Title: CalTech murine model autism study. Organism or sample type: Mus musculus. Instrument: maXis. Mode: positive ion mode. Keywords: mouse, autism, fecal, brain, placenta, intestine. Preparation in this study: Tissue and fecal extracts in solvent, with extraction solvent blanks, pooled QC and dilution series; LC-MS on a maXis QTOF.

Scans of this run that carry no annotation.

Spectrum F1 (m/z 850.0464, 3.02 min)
'168.0624' '9', '232.9254' '13', '289.0154' '9', '391.9366' '10', '550.2481' '9', '655.9747' '11', '675.9765' '30', '717.7757' '11', '764.2239' '13', '799.8393' '10', '801.3943' '10', '807.9981' '100', '808.9987' '27', '850.0582' '83'

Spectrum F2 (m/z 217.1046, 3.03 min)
'98.9738' '7', '108.0139' '11', '111.0816' '12', '113.0589' '11', '132.9588' '12', '137.0997' '11', '139.9998' '7', '155.9712' '8', '173.0793' '9', '173.9819' '8', '176.9836' '7', '192.9766' '7', '210.0112' '7', '217.1068' '100'

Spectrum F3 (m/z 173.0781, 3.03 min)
'85.9434' '13', '87.0423' '11', '106.0237' '13', '108.0867' '15', '110.1046' '12', '132.0027' '16', '150.0183' '25', '151.0177' '6', '167.0111' '10', '167.9509' '13', '173.0796' '100'

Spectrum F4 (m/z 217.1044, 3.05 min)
'103.0521' '12', '120.0848' '12', '127.0043' '8', '129.0699' '12', '131.0504' '7', '132.9617' '10', '136.9640' '9', '148.0798' '14', '161.0604' '7', '173.9841' '17', '184.0832' '10', '189.0895' '11', '211.1526' '7', '217.1051' '100'

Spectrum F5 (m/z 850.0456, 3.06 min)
'175.9845' '6', '190.0902' '5', '293.1188' '8', '301.0689' '6', '441.1080' '5', '441.1925' '5', '543.9587' '9', '649.6484' '7', '675.9711' '6', '693.9789' '7', '807.9992' '100', '808.9983' '24', '847.3043' '11', '850.0370' '24'

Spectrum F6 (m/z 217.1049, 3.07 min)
'82.0748' '10', '95.0511' '15', '116.9879' '7', '121.0644' '6', '130.0672' '6', '132.9543' '9', '155.0745' '8', '158.0145' '10', '163.0645' '8', '173.0453' '12', '175.0732' '5', '209.0974' '7', '215.0853' '6', '217.1056' '100'

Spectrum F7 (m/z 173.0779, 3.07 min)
'107.0279' '13', '129.9951' '5', '131.9496' '7', '132.0013' '17', '132.9541' '21', '148.9752' '8', '150.0146' '8', '150.9718' '5', '158.1060' '10', '167.9688' '6', '173.0788' '100'

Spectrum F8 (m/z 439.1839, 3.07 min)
'116.0689' '24', '147.0434' '21', '156.0973' '17', '167.0731' '17', '201.0557' '25', '235.0762' '18', '348.7619' '17', '357.1717' '17', '420.0740' '18', '422.1591' '31', '437.1842' '23', '437.2472' '22', '437.2680' '22', '439.1899' '100'

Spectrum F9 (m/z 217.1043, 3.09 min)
'108.9582' '7', '131.0839' '7', '131.1043' '7', '132.0474' '7', '132.9651' '10', '145.0621' '5', '150.9715' '6', '155.9716' '8', '156.9584' '4', '157.0842' '5', '175.0777' '23', '198.9890' '6', '214.0127' '4', '217.1023' '100'

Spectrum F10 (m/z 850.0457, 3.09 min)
'167.1015' '7', '227.9231' '8', '248.9154' '6', '274.1158' '6', '323.1051' '6', '353.0951' '8', '357.9449' '6', '508.0323' '7', '511.2713' '7', '543.1033' '8', '563.9734' '8', '807.9995' '100', '809.0100' '16', '850.0574' '17'

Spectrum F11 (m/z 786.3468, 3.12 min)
'136.0765' '22', '188.0696' '18', '205.0943' '19', '245.1287' '16', '273.1229' '15', '290.1517' '16', '301.1117' '10', '306.1423' '16', '307.1476' '11', '351.0717' '9', '481.2199' '9', '582.2635' '16', '606.2565' '20', '786.3468' '100'

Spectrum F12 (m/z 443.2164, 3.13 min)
'138.0629' '21', '163.0387' '31', '177.0526' '24', '193.0422' '22', '234.1522' '23', '275.0594' '19', '312.1214' '24', '313.1131' '41', '354.1330' '20', '401.1874' '23', '425.2227' '35', '426.1807' '23', '440.7351' '19', '443.2190' '100'

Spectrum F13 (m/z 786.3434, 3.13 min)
'146.0568' '20', '188.0740' '26', '205.1007' '22', '273.1242' '22', '301.1209' '31', '306.1506' '41', '384.1491' '17', '402.1660' '18', '419.1707' '18', '491.0901' '20', '582.2504' '31', '768.3504' '26', '784.2827' '17', '786.3458' '100'

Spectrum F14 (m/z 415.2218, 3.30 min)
'121.0654' '19', '166.0856' '16', '182.1163' '37', '220.1336' '45', '237.1576' '31', '250.1480' '40', '251.1297' '14', '267.1718' '25', '277.0302' '21', '287.0557' '13', '307.2024' '42', '395.2859' '15', '413.2491' '36', '415.2248' '100'

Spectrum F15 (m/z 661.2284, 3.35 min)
'221.0966' '7', '225.0889' '10', '249.0900' '9', '253.0877' '9', '267.1001' '40', '268.1045' '5', '271.0934' '7', '277.0812' '5', '295.0960' '100', '296.1002' '25', '313.1063' '65', '314.1114' '10', '331.1183' '18'

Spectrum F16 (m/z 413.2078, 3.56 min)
'145.0299' '7', '165.0101' '8', '166.0789' '9', '177.0547' '100', '178.0536' '18', '237.1561' '18', '277.0386' '9', '331.0705' '8', '355.0945' '8', '372.1065' '8', '391.0999' '13', '392.0957' '8', '411.2327' '21', '413.2072' '38'

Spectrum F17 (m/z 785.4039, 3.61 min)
'132.0846' '57', '213.1256' '15', '288.1364' '58', '289.1428' '12', '323.1341' '11', '387.2101' '65', '389.2004' '12', '399.1914' '15', '463.1455' '11', '545.2848' '12', '573.2955' '29', '574.3013' '12', '782.3140' '11', '785.4028' '100'

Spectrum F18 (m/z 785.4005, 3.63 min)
'132.0847' '77', '137.0573' '21', '213.1219' '60', '288.1302' '23', '359.2129' '16', '387.2041' '62', '388.2089' '12', '399.2044' '18', '529.2806' '15', '546.2955' '12', '573.2886' '32', '574.3016' '13', '745.2252' '14', '785.4006' '100'

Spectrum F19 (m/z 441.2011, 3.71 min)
'145.0282' '34', '177.0535' '100', '178.0575' '13', '248.1250' '4', '265.1555' '42', '266.1582' '4', '291.1326' '5', '441.2034' '76'

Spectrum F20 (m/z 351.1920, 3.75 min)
'124.0737' '15', '136.0751' '29', '145.1021' '4', '164.0698' '85', '165.0712' '5', '182.0812' '100', '297.1811' '5', '315.1975' '6'

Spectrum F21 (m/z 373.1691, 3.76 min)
'130.0651' '100', '131.0660' '11', '132.0786' '6', '160.0764' '8', '162.0678' '7', '173.1009' '6', '204.0626' '6', '232.0986' '31', '242.0894' '6', '248.0856' '8', '303.1431' '7', '315.1928' '8', '344.1551' '6', '373.1684' '69'

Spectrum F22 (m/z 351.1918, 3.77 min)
'124.0753' '17', '136.0760' '30', '164.0699' '92', '165.0742' '4', '182.0803' '100', '183.0847' '7', '215.1830' '4', '315.2033' '5', '316.1906' '4'

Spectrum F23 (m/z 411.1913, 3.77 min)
'117.0325' '7', '119.0478' '6', '145.0276' '25', '147.0440' '28', '149.0609' '4', '177.0541' '100', '178.0597' '10', '235.1437' '32', '265.1548' '19', '266.1592' '5', '411.1928' '62'

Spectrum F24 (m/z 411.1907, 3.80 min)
'145.0284' '29', '146.0327' '6', '147.0437' '30', '177.0542' '100', '178.0567' '15', '218.1151' '4', '235.1420' '24', '248.1229' '5', '265.1528' '26', '411.1945' '57'

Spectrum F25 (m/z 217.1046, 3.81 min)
'144.9800' '7', '155.9744' '10', '158.0746' '11', '159.0865' '16', '161.0239' '8', '165.9973' '5', '170.0103' '9', '174.9528' '12', '213.1138' '11', '217.1054' '100'

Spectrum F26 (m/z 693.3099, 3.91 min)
'153.0187' '17', '205.0052' '16', '225.1220' '18', '227.0921' '25', '279.1250' '16', '325.1671' '16', '353.1434' '19', '381.1467' '25', '386.1438' '16', '413.1701' '100', '414.1723' '30', '553.2390' '20', '607.7004' '16', '648.2757' '32'

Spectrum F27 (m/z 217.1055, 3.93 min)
'132.9551' '22', '170.1566' '12', '177.0320' '16', '182.0133' '13', '203.9611' '13', '217.1057' '100'

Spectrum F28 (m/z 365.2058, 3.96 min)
'136.0760' '4', '148.0747' '6', '150.0562' '17', '164.0702' '10', '166.0868' '12', '192.0661' '7', '194.0783' '7', '231.1496' '11', '238.1064' '100', '239.1120' '12', '273.1526' '5', '291.1668' '8', '319.1639' '13'

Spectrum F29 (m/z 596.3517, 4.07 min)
'166.0849' '13', '180.0982' '8', '285.1588' '17', '343.1646' '63', '344.1734' '100', '345.1795' '100', '346.1850' '18', '468.2450' '10', '469.2626' '15', '470.2646' '94', '471.2692' '34', '593.3349' '65', '594.3409' '33', '596.3516' '61'

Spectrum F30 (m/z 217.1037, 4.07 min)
'107.0496' '14', '127.0359' '7', '133.9705' '6', '155.9763' '14', '171.1202' '7', '174.0651' '6', '174.1263' '9', '181.0645' '6', '183.0231' '8', '195.1451' '8', '201.1118' '5', '215.0240' '6', '217.1040' '100'

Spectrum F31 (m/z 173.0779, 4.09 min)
'98.0778' '11', '154.0844' '12', '158.0667' '5', '173.0777' '100'

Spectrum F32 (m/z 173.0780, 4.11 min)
'113.9668' '9', '132.0034' '26', '139.0177' '7', '148.0714' '5', '149.9597' '12', '151.0492' '14', '152.0585' '9', '158.0860' '12', '173.0789' '100'

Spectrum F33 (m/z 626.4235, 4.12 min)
'98.9855' '7', '185.1360' '7', '211.7633' '7', '216.1359' '8', '273.0678' '6', '285.1832' '6', '399.2570' '12', '442.3049' '7', '534.2476' '7', '552.2230' '6', '614.3132' '7', '623.0358' '11', '624.3406' '7', '626.4218' '100'

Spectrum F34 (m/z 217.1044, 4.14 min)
'155.9731' '9', '157.0155' '9', '170.1023' '7', '171.0179' '9', '171.0567' '8', '173.9820' '10', '174.0660' '9', '193.9652' '6', '194.0357' '9', '194.9922' '7', '201.1159' '6', '204.0977' '9', '208.0856' '7', '217.1043' '100'

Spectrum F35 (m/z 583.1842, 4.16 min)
'137.0595' '33', '195.0651' '57', '301.1072' '27', '309.0748' '25', '327.0876' '38', '329.1072' '31', '337.2484' '27', '487.1338' '33', '505.1514' '26', '547.1570' '96', '548.1664' '55', '565.1769' '100', '581.3579' '27', '581.3876' '25'

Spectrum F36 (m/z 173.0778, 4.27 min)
'121.0090' '7', '147.1125' '8', '150.0166' '17', '155.9752' '14', '167.9534' '12', '173.0797' '100'

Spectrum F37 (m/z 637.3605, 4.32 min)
'299.1355' '31', '358.1552' '21', '359.1588' '20', '387.1913' '100', '388.1881' '17', '465.2237' '26', '466.2345' '33', '510.2580' '17', '513.2836' '25', '589.2972' '23', '591.3148' '37', '592.3181' '17', '635.3452' '38', '637.3516' '30'

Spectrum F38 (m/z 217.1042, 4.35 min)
'121.0893' '6', '135.1159' '7', '147.0651' '10', '148.0780' '8', '160.0728' '11', '176.0173' '9', '176.1080' '12', '182.1741' '8', '192.9831' '10', '199.1594' '11', '202.1262' '7', '204.0528' '9', '215.0178' '6', '217.1055' '100'

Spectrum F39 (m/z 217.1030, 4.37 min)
'118.0667' '7', '142.1602' '8', '143.0798' '7', '151.9300' '8', '173.0771' '5', '173.9891' '7', '174.9689' '5', '175.9372' '12', '191.0275' '9', '202.1183' '7', '217.1047' '100'

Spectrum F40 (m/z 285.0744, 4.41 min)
'143.0360' '5', '161.0971' '4', '168.0560' '5', '211.0719' '8', '213.0062' '4', '214.0617' '8', '229.0994' '5', '242.0586' '12', '243.1402' '8', '252.0657' '5', '253.0499' '5', '270.0466' '8', '283.2368' '6', '285.0741' '100'

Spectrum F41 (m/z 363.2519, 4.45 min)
'121.1002' '32', '159.1176' '44', '171.1180' '42', '251.1802' '73', '253.1957' '54', '269.1877' '39', '271.2075' '37', '299.2312' '59', '325.2128' '66', '327.2332' '94', '345.2388' '100', '346.2428' '37', '361.1748' '55', '363.2557' '80'

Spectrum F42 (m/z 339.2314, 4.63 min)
'135.1219' '16', '145.0250' '14', '207.1440' '18', '209.1330' '14', '239.1436' '12', '257.1485' '23', '265.1615' '15', '271.1671' '12', '281.1610' '11', '283.1725' '12', '307.1830' '11', '321.2238' '22', '337.2003' '16', '339.2266' '100'

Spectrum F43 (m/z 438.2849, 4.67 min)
'85.0274' '10', '123.0426' '13', '137.0621' '3', '142.0254' '3', '149.0628' '5', '163.0764' '5', '187.1491' '3', '249.1864' '3', '277.1761' '15', '278.1835' '4', '371.2604' '10', '379.2110' '7', '389.2714' '4', '438.2856' '100'

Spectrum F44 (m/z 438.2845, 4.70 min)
'123.0410' '11', '124.0518' '8', '147.1148' '11', '201.1020' '12', '210.0870' '8', '261.1022' '8', '308.0672' '11', '319.1378' '7', '325.1660' '9', '421.2536' '9', '425.3307' '9', '426.7698' '10', '436.2825' '12', '438.2887' '100'

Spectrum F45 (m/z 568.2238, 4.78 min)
'393.2088' '24', '394.2172' '13', '411.2208' '67', '412.2241' '13', '429.2267' '28', '447.2424' '16', '448.2361' '9', '465.2518' '13', '509.1902' '8', '527.1981' '74', '528.2007' '28', '545.2083' '100', '546.2136' '25', '547.2129' '13'

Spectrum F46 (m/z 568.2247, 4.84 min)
'185.1323' '15', '355.2567' '19', '393.2083' '29', '411.2202' '80', '429.2274' '49', '447.2397' '43', '469.2949' '16', '487.2994' '26', '491.1815' '23', '527.1927' '100', '528.1972' '43', '545.2100' '99', '546.2102' '34', '547.2039' '17'

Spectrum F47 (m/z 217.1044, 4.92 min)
'98.9717' '6', '147.0664' '8', '151.9357' '4', '172.9456' '5', '174.9532' '7', '200.1314' '7', '217.1064' '100'

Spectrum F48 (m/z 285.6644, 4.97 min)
'187.1031' '34', '196.1149' '21', '206.1150' '43', '215.1167' '30', '224.1256' '95', '227.1389' '19', '233.1284' '72', '242.1343' '36', '251.1396' '54', '260.1459' '79', '263.1542' '27', '272.1559' '100', '274.1572' '17', '283.1537' '20'

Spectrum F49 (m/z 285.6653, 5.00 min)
'144.0604' '9', '170.0772' '9', '215.1192' '20', '224.1233' '100', '225.1285' '9', '233.1311' '32', '242.1343' '32', '251.1392' '33', '252.1472' '10', '260.1463' '36', '263.1537' '12', '272.1573' '38', '274.1624' '11', '283.1636' '12'

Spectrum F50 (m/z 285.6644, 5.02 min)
'85.0683' '26', '191.1017' '26', '199.1505' '26', '206.1144' '25', '210.1351' '25', '214.8525' '23', '215.1193' '64', '224.1263' '72', '233.1302' '100', '251.0972' '21', '251.1366' '45', '260.1481' '68', '263.1523' '35', '272.1544' '22'

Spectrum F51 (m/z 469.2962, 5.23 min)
'159.1170' '19', '355.2619' '44', '411.2234' '13', '429.2306' '30', '430.2365' '15', '431.2785' '18', '437.2737' '36', '446.2754' '81', '446.7812' '58', '447.2402' '100', '448.2475' '24', '448.7783' '12', '457.7878' '22', '465.2510' '15'

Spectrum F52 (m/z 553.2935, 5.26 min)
'85.0281' '6', '132.8992' '6', '144.0972' '8', '181.0721' '6', '201.1673' '7', '287.0888' '5', '331.1859' '6', '343.2444' '6', '406.2253' '6', '457.3327' '6', '465.2516' '8', '527.2047' '7', '527.9833' '6', '553.2925' '100'

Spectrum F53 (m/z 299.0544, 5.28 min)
'175.0840' '10', '177.0179' '12', '179.0186' '12', '189.1653' '10', '238.9319' '12', '239.1740' '10', '243.0617' '18', '258.1244' '14', '266.2803' '10', '269.0415' '18', '278.0395' '12', '278.0900' '11', '282.0367' '11', '299.0511' '100'

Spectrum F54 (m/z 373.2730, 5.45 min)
'95.0959' '13', '147.1162' '13', '155.0711' '16', '159.1194' '25', '161.1290' '13', '211.0744' '13', '215.1825' '27', '241.1979' '14', '257.2365' '15', '337.2462' '14', '355.2640' '13', '356.2584' '14', '371.2537' '21', '373.2755' '100'

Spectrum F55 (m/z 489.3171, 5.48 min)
'121.1015' '37', '123.1160' '18', '145.1018' '21', '159.1163' '31', '173.1322' '20', '175.1486' '31', '187.1499' '27', '203.1438' '19', '469.1704' '21', '471.3102' '33', '473.3196' '38', '474.3247' '19', '487.3061' '25', '489.3140' '100'

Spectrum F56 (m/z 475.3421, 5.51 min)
'86.0968' '40', '109.0982' '24', '147.1168' '27', '161.1338' '24', '177.1600' '100', '189.1637' '28', '201.1626' '36', '427.3197' '33', '429.3268' '24', '439.3149' '50', '457.3288' '72', '472.3192' '27', '473.3136' '48', '475.3366' '25'

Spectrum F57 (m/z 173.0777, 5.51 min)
'87.0445' '9', '114.0898' '16', '147.0326' '10', '173.0783' '100'

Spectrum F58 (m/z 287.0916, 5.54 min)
'98.9789' '5', '119.0495' '8', '141.0437' '6', '147.0455' '22', '162.0327' '6', '167.0335' '66', '177.0527' '6', '190.0344' '5', '198.1020' '5', '204.0431' '5', '228.2182' '6', '269.1851' '6', '272.0950' '5', '287.0936' '100'

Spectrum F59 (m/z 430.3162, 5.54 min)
'85.0277' '8', '86.0318' '2', '95.0863' '3', '135.1171' '2', '144.1039' '4', '191.0901' '2', '255.1581' '2', '287.2205' '10', '289.2204' '2', '325.2422' '5', '353.2299' '3', '357.2661' '2', '374.2691' '2', '430.3162' '100'

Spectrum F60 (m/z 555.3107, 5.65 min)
'85.0274' '18', '119.0889' '7', '122.0243' '5', '130.0847' '8', '147.0887' '5', '148.0583' '7', '187.1508' '5', '190.0890' '5', '333.2062' '13', '373.2674' '5', '552.3536' '8', '553.3046' '5', '553.3754' '5', '555.3123' '100'

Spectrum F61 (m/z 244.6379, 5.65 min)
'81.0694' '8', '116.8515' '13', '161.0929' '9', '170.0746' '9', '189.0748' '8', '201.1167' '14', '215.1217' '8', '224.1237' '56', '225.1193' '10', '233.1301' '100', '234.1341' '13', '236.1056' '13', '242.1331' '76', '243.1208' '13'

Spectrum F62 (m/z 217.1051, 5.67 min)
'140.0009' '7', '151.9417' '13', '155.9731' '8', '158.0193' '12', '159.1138' '13', '168.9735' '10', '176.0132' '15', '186.0451' '7', '189.1286' '11', '201.1547' '9', '204.0507' '12', '209.0001' '12', '210.9886' '7', '217.1040' '100'

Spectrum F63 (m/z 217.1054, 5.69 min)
'95.0869' '12', '98.9761' '15', '171.0232' '7', '184.0447' '11', '187.9925' '6', '195.0252' '11', '217.1044' '100'

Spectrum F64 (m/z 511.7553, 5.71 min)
'161.1306' '10', '184.0713' '9', '189.0080' '11', '215.1752' '10', '279.0378' '10', '335.0257' '15', '431.3481' '8', '481.0789' '22', '491.2455' '8', '491.7498' '13', '500.1782' '11', '500.2460' '100', '500.7475' '45', '501.2422' '11'

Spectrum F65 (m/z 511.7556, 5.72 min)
'104.1079' '15', '207.0359' '10', '279.0363' '16', '280.0352' '10', '395.3246' '9', '413.3515' '12', '425.0898' '22', '481.0878' '29', '491.7464' '14', '500.2470' '100', '500.7434' '55', '501.2362' '22', '501.7638' '9', '509.2381' '10'

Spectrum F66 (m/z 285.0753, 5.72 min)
'139.1177' '6', '147.1212' '7', '167.0474' '7', '185.0968' '6', '199.0456' '7', '206.1064' '6', '212.0813' '8', '213.0323' '6', '233.8178' '7', '242.0512' '9', '252.1381' '7', '265.1900' '6', '270.0487' '12', '285.0771' '100'

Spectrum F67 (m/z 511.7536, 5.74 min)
'135.1177' '24', '261.0267' '12', '275.0049' '16', '279.0478' '12', '282.1661' '14', '365.0745' '19', '413.3398' '22', '431.3548' '16', '465.1701' '12', '481.0814' '34', '500.2444' '100', '500.6535' '19', '500.7470' '43', '509.3366' '17'

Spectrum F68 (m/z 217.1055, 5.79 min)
'93.0688' '73', '97.0614' '100', '150.0153' '59'

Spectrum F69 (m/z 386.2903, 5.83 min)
'95.0823' '21', '109.0990' '21', '145.0968' '15', '164.1199' '15', '169.1058' '19', '183.1705' '22', '204.9824' '16', '229.1881' '17', '232.1434' '23', '355.2288' '17', '384.2071' '24', '384.2905' '17', '384.3257' '19', '386.2897' '100'

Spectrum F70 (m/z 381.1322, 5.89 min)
'107.0493' '32', '139.0379' '11', '163.0403' '16', '165.0173' '44', '181.0491' '43', '193.0524' '6', '273.0744' '30', '275.0862' '29', '285.0747' '74', '286.0754' '15', '287.0911' '100', '288.0924' '28', '379.1202' '16', '381.1305' '41'

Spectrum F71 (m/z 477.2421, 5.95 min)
'122.0596' '26', '145.0596' '27', '160.0749' '23', '168.0602' '17', '187.1438' '23', '189.0927' '17', '209.1394' '17', '219.1754' '17', '384.1960' '92', '457.3394' '17', '459.2336' '40', '475.3047' '24', '475.3488' '17', '477.2403' '100'

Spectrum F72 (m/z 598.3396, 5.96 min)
'162.0543' '100', '190.0491' '24', '208.0594' '99', '209.0654' '8', '355.2620' '7', '373.2726' '5', '412.8416' '5', '457.2556' '10', '459.2544' '6', '516.3315' '4', '562.3891' '4', '595.3132' '5', '596.2758' '5', '598.3352' '11'

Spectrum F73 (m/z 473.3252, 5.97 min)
'95.0876' '22', '121.1021' '19', '131.0854' '25', '135.0429' '25', '177.1630' '36', '185.1353' '23', '187.1441' '32', '215.1798' '23', '335.2440' '20', '447.2670' '20', '453.2575' '20', '455.3111' '42', '471.3388' '33', '473.3292' '100'

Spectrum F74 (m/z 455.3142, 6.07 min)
'81.0700' '18', '161.1296' '31', '173.1348' '38', '177.1643' '37', '187.1471' '27', '189.1652' '34', '203.1796' '20', '231.1392' '19', '279.1543' '22', '280.2640' '19', '323.1870' '19', '359.2172' '24', '453.2303' '18', '455.3103' '100'

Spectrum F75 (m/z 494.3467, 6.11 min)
'144.0837' '9', '171.1148' '11', '201.1629' '15', '209.0179' '9', '217.1526' '22', '243.1719' '11', '333.2443' '8', '373.2918' '8', '391.2981' '8', '435.2746' '9', '449.2604' '9', '457.3284' '8', '492.2675' '11', '494.3510' '100'

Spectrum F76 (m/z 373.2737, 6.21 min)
'119.0822' '13', '135.1174' '11', '149.1345' '11', '161.1354' '13', '171.1135' '12', '199.1489' '18', '201.1655' '11', '211.1478' '13', '213.1621' '18', '309.2581' '34', '355.2600' '100', '356.2786' '14', '357.2811' '39', '373.2698' '53'

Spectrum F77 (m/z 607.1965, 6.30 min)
'151.0401' '24', '165.0213' '19', '177.0179' '34', '195.0261' '18', '213.0916' '43', '245.0853' '20', '255.0675' '24', '271.0593' '19', '289.0739' '20', '313.0682' '45', '395.1098' '31', '407.1115' '100', '471.1368' '25', '607.2005' '31'

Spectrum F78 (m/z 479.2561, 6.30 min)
'93.0708' '12', '123.0228' '17', '145.0585' '25', '162.0215' '25', '179.0467' '22', '300.2322' '40', '301.2377' '14', '318.2513' '17', '358.2257' '16', '386.2129' '85', '387.2222' '14', '461.2447' '50', '462.3412' '13', '479.2603' '100'

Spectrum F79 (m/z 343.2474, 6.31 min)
'85.0980' '6', '135.1230' '7', '139.1128' '10', '161.1038' '6', '163.1118' '8', '205.1953' '11', '264.0538' '11', '287.2184' '12', '309.1619' '6', '310.1467' '6', '312.1411' '8', '324.1626' '7', '325.2569' '9', '343.2495' '100'

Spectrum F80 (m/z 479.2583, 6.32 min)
'145.0588' '50', '204.0870' '20', '206.1018' '31', '282.2797' '15', '300.2282' '18', '319.3018' '15', '358.2147' '19', '386.2151' '73', '388.2097' '17', '461.2492' '68', '462.2455' '27', '462.3400' '38', '463.3458' '21', '479.2613' '100'

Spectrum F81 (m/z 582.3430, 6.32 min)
'129.9684' '5', '146.0583' '67', '147.0637' '13', '174.0555' '48', '192.0658' '100', '193.0684' '7', '355.2652' '5', '582.3433' '15'

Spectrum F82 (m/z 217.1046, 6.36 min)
'97.9878' '9', '134.9435' '6', '136.0440' '11', '151.9377' '9', '176.0285' '11', '191.9978' '9', '194.0341' '7', '217.1036' '100'

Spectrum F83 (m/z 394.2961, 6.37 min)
'85.0293' '16', '97.0993' '12', '179.0321' '27', '247.1601' '13', '251.1932' '14', '264.1909' '12', '299.0898' '21', '319.3245' '21', '346.3255' '18', '347.3230' '14', '364.2375' '12', '375.7021' '12', '392.3288' '56', '394.2939' '100'

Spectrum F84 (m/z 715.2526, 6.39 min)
'86.0985' '24', '163.0396' '33', '213.0919' '94', '257.0756' '77', '269.0837' '35', '303.0828' '45', '351.1212' '28', '391.1155' '32', '409.1302' '38', '410.1303' '28', '457.1631' '78', '458.1660' '28', '609.2095' '100', '610.2028' '27'

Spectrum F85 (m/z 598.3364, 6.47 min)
'162.0551' '71', '163.0589' '9', '190.0494' '24', '208.0596' '100', '209.0623' '9', '355.2614' '27', '356.2675' '5'

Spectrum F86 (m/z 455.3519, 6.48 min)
'119.0824' '14', '135.1166' '14', '161.1345' '24', '171.1130' '15', '175.1478' '24', '191.1769' '28', '201.1664' '24', '203.1811' '18', '221.1535' '18', '221.1848' '17', '222.1500' '15', '265.1853' '16', '437.3288' '17', '455.3471' '100'

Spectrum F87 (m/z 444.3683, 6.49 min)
'85.0278' '9', '129.0713' '4', '159.0287' '5', '170.0997' '6', '191.1822' '4', '206.1990' '4', '228.1493' '4', '256.2241' '5', '267.1130' '4', '405.2073' '11', '436.8855' '6', '442.3413' '5', '442.3791' '5', '444.3694' '100'

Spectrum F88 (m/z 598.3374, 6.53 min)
'162.0550' '58', '163.0605' '5', '190.0497' '23', '208.0603' '100', '209.0634' '12', '355.2614' '35', '356.2663' '14', '562.3178' '4'

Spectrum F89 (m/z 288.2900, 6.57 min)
'81.0668' '15', '142.0774' '10', '150.1361' '10', '156.0717' '10', '185.1159' '12', '210.1983' '14', '217.0389' '10', '226.2590' '18', '232.1512' '14', '240.2709' '10', '252.2689' '10', '270.2758' '100', '272.2096' '13', '273.1352' '12'

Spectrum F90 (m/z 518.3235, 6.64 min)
'184.0732' '100', '518.3258' '52'

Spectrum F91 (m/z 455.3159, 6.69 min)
'95.0838' '11', '122.1045' '9', '177.1566' '12', '299.2610' '12', '311.2576' '40', '312.2639' '17', '357.2757' '100', '358.2795' '19', '412.2715' '10', '415.2809' '29', '421.2772' '15', '421.7786' '16', '431.2446' '18', '449.2568' '14'
